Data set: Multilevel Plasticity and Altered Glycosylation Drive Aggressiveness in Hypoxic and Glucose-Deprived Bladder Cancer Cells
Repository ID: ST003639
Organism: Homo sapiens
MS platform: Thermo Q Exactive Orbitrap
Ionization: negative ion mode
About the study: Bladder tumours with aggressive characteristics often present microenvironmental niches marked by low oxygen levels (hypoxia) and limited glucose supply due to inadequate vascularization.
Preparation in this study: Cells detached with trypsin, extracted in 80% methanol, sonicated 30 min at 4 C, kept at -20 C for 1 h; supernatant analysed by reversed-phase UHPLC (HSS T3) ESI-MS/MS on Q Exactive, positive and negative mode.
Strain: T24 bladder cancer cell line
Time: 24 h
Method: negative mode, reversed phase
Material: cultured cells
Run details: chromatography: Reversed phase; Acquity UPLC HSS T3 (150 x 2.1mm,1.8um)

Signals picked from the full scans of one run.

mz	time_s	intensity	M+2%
237.9082	38	1.5e5	-
205.9360	39	6.5e5	-
321.8996	39	6.4e5	-
305.9275	39	5.8e5	-
136.8715	39	5.4e5	-
293.9051	39	5.2e5	-
150.9464	39	4.5e5	-
168.8359	39	4.5e5	-
210.9498	39	4.2e5	-
354.8926	39	4.0e5	-
227.8947	39	3.8e5	-
252.9170	39	3.7e5	-
208.9611	39	3.6e5	-
434.8681	39	3.5e5	-
265.8782	39	3.5e5	-
386.9408	39	3.4e5	-
154.9323	39	3.3e5	-
125.8724	39	3.3e5	-
294.8804	39	3.3e5	-
236.9689	39	3.1e5	-
266.8861	39	2.9e5	-
338.8902	39	2.7e5	-
153.9119	39	2.7e5	-
210.9407	39	2.6e5	-
405.8654	39	2.5e5	-
421.8382	39	2.3e5	-
320.9024	39	2.1e5	-
264.9641	39	2.1e5	-
219.8458	39	1.9e5	-
311.8712	39	1.8e5	-
156.9293	39	1.8e5	-
209.9355	39	1.8e5	-
210.9924	39	1.7e5	-
219.8629	39	1.6e5	-
116.9855	39	1.5e5	-
310.8952	39	1.4e5	-
277.8776	39	1.4e5	-
393.8424	39	1.3e5	-
151.8963	39	1.3e5	-
202.9183	39	1.2e5	-
